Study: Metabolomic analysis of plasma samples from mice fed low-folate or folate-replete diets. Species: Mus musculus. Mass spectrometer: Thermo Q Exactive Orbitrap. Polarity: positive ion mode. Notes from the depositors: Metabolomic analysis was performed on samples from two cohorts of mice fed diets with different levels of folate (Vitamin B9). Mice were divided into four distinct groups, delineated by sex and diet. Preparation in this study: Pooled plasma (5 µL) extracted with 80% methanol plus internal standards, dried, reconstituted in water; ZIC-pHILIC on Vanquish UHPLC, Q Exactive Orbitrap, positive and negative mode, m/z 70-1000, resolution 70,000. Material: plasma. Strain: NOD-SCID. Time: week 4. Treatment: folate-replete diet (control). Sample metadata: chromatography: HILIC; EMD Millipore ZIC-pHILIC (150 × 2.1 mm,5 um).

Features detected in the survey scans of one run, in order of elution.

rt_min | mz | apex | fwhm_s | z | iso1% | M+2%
7.23 | 775.392 | 1.6e5 | 8 | - | - | -
7.23 | 80.049 | 1.6e5 | 21 | - | - | -
7.23 | 854.555 | 1.3e5 | 9 | - | - | -
7.23 | 87.175 | 1.1e5 | 26 | - | - | -
7.23 | 97.014 | 1.1e5 | 9 | - | - | -
7.23 | 136.062 | 1.0e5 | 15 | - | - | -
7.23 | 171.100 | 9.3e4 | 7 | - | - | -
7.23 | 301.111 | 8.5e4 | 12 | - | - | -
7.25 | 96.081 | 3.8e5 | 13 | - | - | -
7.25 | 118.093 | 2.5e5 | 12 | - | - | -
7.25 | 985.641 | 1.8e5 | 19 | - | - | -
7.25 | 109.076 | 1.6e5 | 26 | - | - | -
7.25 | 118.072 | 1.6e5 | 11 | - | - | -
7.25 | 90.066 | 1.5e5 | 11 | - | - | -
7.25 | 73.078 | 1.4e5 | 11 | - | - | -
7.25 | 298.161 | 1.2e5 | 14 | - | - | -
7.27 | 227.139 | 6.4e5 | 14 | 1 | 15 | -
7.27 | 876.884 | 4.8e5 | 18 | - | - | -
7.27 | 187.108 | 4.0e5 | 26 | - | - | -
7.27 | 775.103 | 2.7e5 | 15 | - | - | -
7.27 | 854.698 | 2.1e5 | 22 | - | - | -
7.27 | 222.109 | 1.6e5 | 18 | - | - | -
7.27 | 251.054 | 1.5e5 | 57 | - | - | -
7.29 | 834.517 | 5.3e5 | 30 | 2 | 113 | -
7.29 | 892.573 | 5.3e5 | 13 | - | - | -
7.29 | 872.706 | 5.0e5 | 17 | - | - | -
7.29 | 876.662 | 4.5e5 | 28 | - | - | -
7.29 | 176.128 | 2.1e5 | 25 | - | - | -
7.29 | 171.090 | 2.0e5 | 19 | - | - | -
7.29 | 616.175 | 1.8e5 | 67 | - | - | -
7.29 | 252.087 | 1.3e5 | 14 | - | - | -
7.31 | 877.106 | 4.3e5 | 28 | - | - | -
7.31 | 781.628 | 2.8e5 | 20 | - | - | -
7.31 | 855.128 | 1.9e5 | 17 | - | - | -
7.31 | 370.355 | 1.3e5 | 14 | - | - | -
7.31 | 172.097 | 1.2e5 | 17 | - | - | -
7.33 | 834.816 | 7.4e5 | 13 | - | - | -
7.33 | 986.369 | 2.8e5 | 15 | - | - | -
7.33 | 212.175 | 2.6e5 | 7 | - | - | -
7.33 | 927.907 | 2.5e5 | 9 | - | - | -
7.33 | 144.102 | 2.5e5 | 37 | - | - | -
7.33 | 304.175 | 2.4e5 | 18 | - | - | -
7.33 | 878.998 | 2.2e5 | 9 | - | - | -
7.33 | 404.148 | 1.2e5 | 5 | - | - | -
7.33 | 158.045 | 1.2e5 | 8 | - | - | -
7.35 | 910.683 | 5.9e5 | 22 | 2 | 68 | -
7.35 | 116.064 | 4.5e5 | 15 | - | - | -
7.35 | 873.993 | 3.4e5 | 21 | - | - | -
7.35 | 878.554 | 2.4e5 | 18 | 3 | 139 | -
7.35 | 152.057 | 2.3e5 | 14 | - | - | -
7.35 | 284.099 | 2.2e5 | 9 | - | - | -
7.35 | 97.014 | 1.1e5 | 8 | - | - | -
7.35 | 150.055 | 1.0e5 | 8 | - | - | -
7.35 | 186.113 | 9.2e4 | 5 | - | - | -
7.37 | 927.129 | 8.6e5 | 28 | - | - | -
7.37 | 764.119 | 8.2e5 | 33 | - | - | -
7.37 | 764.620 | 3.0e5 | 8 | - | - | -
7.37 | 127.050 | 1.9e5 | 13 | - | - | -
7.37 | 192.074 | 1.0e5 | 17 | - | - | -
7.37 | 99.222 | 8.8e4 | 19 | - | - | -
7.37 | 97.046 | 8.3e4 | 15 | - | - | -
7.39 | 873.707 | 1.0e6 | 24 | - | - | -
7.39 | 764.244 | 6.6e5 | 14 | - | - | -
7.39 | 764.370 | 6.5e5 | 21 | - | - | -
7.39 | 834.916 | 5.2e5 | 31 | - | - | -
7.39 | 781.504 | 4.5e5 | 4 | - | - | -
7.39 | 155.010 | 4.0e5 | 8 | - | - | -
7.39 | 926.906 | 3.2e5 | 35 | - | - | -
7.39 | 759.106 | 2.3e5 | 5 | - | - | -
7.39 | 826.690 | 2.0e5 | 8 | - | - | -
7.39 | 175.071 | 1.8e5 | 11 | - | - | -
7.39 | 194.886 | 1.6e5 | 15 | - | - | -
7.39 | 985.865 | 1.3e5 | 13 | - | - | -
7.39 | 781.877 | 1.2e5 | 9 | - | - | -
7.41 | 103.955 | 7.0e5 | 73 | - | - | -
7.41 | 893.863 | 3.4e5 | 21 | - | - | -
7.41 | 498.281 | 3.2e5 | 17 | - | - | -
7.41 | 985.309 | 3.1e5 | 18 | - | - | -
7.41 | 278.123 | 2.4e5 | 17 | - | - | -
7.41 | 985.474 | 2.0e5 | 22 | - | - | -
7.41 | 98.984 | 1.4e5 | 6 | - | - | -
7.41 | 306.081 | 1.3e5 | 9 | - | - | -
7.43 | 221.017 | 5.8e5 | 14 | - | - | -
7.43 | 893.719 | 3.7e5 | 20 | - | - | -
7.43 | 197.129 | 2.8e5 | 51 | - | - | -
7.43 | 333.172 | 2.5e5 | 19 | - | - | -
7.43 | 763.742 | 2.4e5 | 6 | - | - | -
7.43 | 199.181 | 1.5e5 | 7 | - | - | -
7.43 | 167.082 | 1.2e5 | 17 | - | - | -
7.45 | 927.573 | 9.5e5 | 30 | - | - | -
7.45 | 781.753 | 4.1e5 | 22 | - | - | -
7.45 | 876.551 | 4.0e5 | 32 | - | - | -
7.45 | 307.951 | 2.1e5 | 13 | - | - | -
7.45 | 416.028 | 1.6e5 | 32 | - | - | -
7.45 | 198.974 | 1.0e5 | 8 | - | - | -
7.47 | 763.993 | 7.6e5 | 5 | - | - | -
7.47 | 157.097 | 6.0e5 | 13 | - | - | -
7.47 | 121.087 | 3.8e5 | 12 | - | - | -
7.47 | 877.219 | 3.2e5 | 15 | - | - | -
7.47 | 194.048 | 2.8e5 | 15 | - | - | -
7.47 | 969.472 | 2.7e5 | 9 | - | - | -
7.47 | 225.033 | 2.7e5 | 17 | - | - | -
7.47 | 74.072 | 2.1e5 | 7 | - | - | -
7.47 | 163.111 | 1.5e5 | 6 | - | - | -
7.47 | 830.565 | 1.3e5 | 19 | - | - | -
7.47 | 362.138 | 1.3e5 | 30 | - | - | -
7.49 | 160.035 | 9.0e5 | 13 | - | - | -
7.49 | 138.053 | 7.5e5 | 11 | - | - | -
7.49 | 876.773 | 6.1e5 | 8 | - | - | -
7.49 | 986.494 | 3.3e5 | 21 | - | - | -
7.49 | 878.665 | 3.0e5 | 22 | - | - | -
7.49 | 368.166 | 2.7e5 | 7 | - | - | -
7.49 | 784.257 | 2.6e5 | 8 | - | - | -
7.49 | 144.066 | 2.0e5 | 13 | - | - | -
7.49 | 964.635 | 1.7e5 | 8 | - | - | -
7.49 | 227.031 | 1.4e5 | 6 | - | - | -
7.49 | 166.048 | 1.2e5 | 8 | - | - | -
7.51 | 871.726 | 6.6e5 | 5 | - | - | -
7.51 | 966.920 | 4.5e5 | 8 | - | - | -
7.51 | 241.155 | 3.9e5 | 19 | - | - | -
7.51 | 696.897 | 2.7e5 | 7 | - | - | -
7.51 | 328.162 | 2.1e5 | 19 | - | - | -
7.51 | 309.949 | 1.8e5 | 9 | - | - | -
7.51 | 272.150 | 1.5e5 | 9 | - | - | -
7.53 | 763.868 | 5.4e5 | 5 | - | - | -
7.53 | 122.089 | 4.5e5 | 13 | - | - | -
7.53 | 142.086 | 2.6e5 | 21 | - | - | -
7.53 | 986.620 | 2.3e5 | 24 | - | - | -
7.53 | 231.134 | 2.1e5 | 14 | - | - | -
7.55 | 160.097 | 6.2e5 | 15 | - | - | -
7.55 | 963.358 | 1.8e5 | 13 | - | - | -
7.55 | 205.003 | 1.7e5 | 12 | - | - | -
7.57 | 966.692 | 3.1e5 | 19 | - | - | -
7.57 | 453.234 | 2.2e5 | 7 | - | - | -
7.57 | 981.145 | 1.9e5 | 5 | - | - | -
7.57 | 981.483 | 1.7e5 | 15 | - | - | -
7.57 | 224.113 | 1.6e5 | 13 | - | - | -
7.57 | 852.911 | 1.6e5 | 9 | - | - | -
7.57 | 107.619 | 1.1e5 | 12 | - | - | -
7.57 | 107.594 | 9.9e4 | 12 | - | - | -
7.59 | 969.139 | 9.2e5 | 7 | - | - | -
7.59 | 217.155 | 6.7e5 | 14 | - | - | -
7.59 | 126.091 | 2.5e5 | 13 | - | - | -
7.59 | 143.082 | 2.3e5 | 14 | - | - | -
7.59 | 972.591 | 1.9e5 | 12 | - | - | -
7.59 | 290.269 | 1.4e5 | 21 | - | - | -
7.59 | 107.607 | 1.1e5 | 6 | - | - | -
7.61 | 893.718 | 5.3e5 | 4 | - | - | -
7.61 | 212.105 | 5.2e5 | 25 | - | - | -
7.61 | 764.494 | 4.2e5 | 27 | - | - | -
7.61 | 217.118 | 3.8e5 | 22 | - | - | -
7.61 | 911.435 | 2.2e5 | 19 | - | - | -
7.61 | 107.645 | 1.2e5 | 11 | - | - | -
7.61 | 136.062 | 1.2e5 | 7 | - | - | -
7.63 | 122.081 | 5.9e5 | 11 | - | - | -
7.63 | 211.105 | 3.8e5 | 13 | - | - | -
7.63 | 182.072 | 2.8e5 | 7 | - | - | -
7.63 | 964.133 | 2.7e5 | 12 | - | - | -
7.63 | 963.692 | 2.7e5 | 13 | - | - | -
7.63 | 963.469 | 2.6e5 | 8 | - | - | -
7.63 | 236.916 | 1.5e5 | 11 | - | - | -
7.65 | 970.031 | 6.0e5 | 15 | - | - | -
7.65 | 205.086 | 1.1e5 | 11 | - | - | -
7.67 | 971.361 | 2.6e5 | 24 | - | - | -
7.67 | 871.526 | 2.3e5 | 6 | - | - | -
7.67 | 258.145 | 1.6e5 | 11 | - | - | -
7.67 | 958.792 | 1.2e5 | 9 | - | - | -
7.67 | 167.057 | 1.0e5 | 7 | - | - | -
7.68 | 783.508 | 8.3e5 | 7 | 2 | 52 | -
7.68 | 763.993 | 7.6e5 | 12 | - | - | -
7.68 | 144.096 | 5.7e5 | 13 | - | - | -
7.68 | 781.504 | 4.9e5 | 7 | - | - | -
7.68 | 781.628 | 3.2e5 | 8 | - | - | -
7.68 | 87.399 | 2.1e5 | 17 | - | - | -
7.68 | 966.581 | 2.0e5 | 6 | - | - | -
7.68 | 964.027 | 1.9e5 | 12 | - | - | -
7.68 | 168.138 | 1.9e5 | 68 | - | - | -
7.70 | 118.065 | 1.0e6 | 14 | 1 | 12 | -
7.70 | 226.045 | 9.9e5 | 18 | - | - | -
7.70 | 126.103 | 6.8e5 | 173 | - | - | -
7.70 | 219.134 | 5.5e5 | 12 | - | - | -
7.70 | 95.049 | 4.2e5 | 11 | - | - | -
7.70 | 971.253 | 3.7e5 | 22 | 1 | 85 | -
7.70 | 874.131 | 3.3e5 | 37 | - | - | -
7.70 | 223.108 | 3.1e5 | 15 | - | - | -
7.70 | 234.918 | 1.8e5 | 12 | - | - | -
7.70 | 260.058 | 1.5e5 | 12 | - | - | -
7.70 | 155.071 | 1.2e5 | 8 | - | - | -
7.70 | 107.830 | 1.2e5 | 12 | - | - | -
7.72 | 173.082 | 6.5e5 | 13 | - | - | -
7.72 | 121.065 | 6.2e5 | 13 | - | - | -
7.72 | 137.060 | 5.8e5 | 13 | - | - | -
7.72 | 927.795 | 5.3e5 | 6 | - | - | -
7.72 | 783.381 | 4.8e5 | 19 | 2 | 152 | -
7.72 | 967.025 | 2.8e5 | 11 | - | - | -
7.72 | 141.066 | 2.6e5 | 30 | - | - | -
7.72 | 895.578 | 2.4e5 | 12 | - | - | -
7.72 | 784.257 | 2.3e5 | 9 | - | - | -
7.72 | 735.396 | 1.9e5 | 8 | - | - | -
7.72 | 194.113 | 1.6e5 | 12 | - | - | -
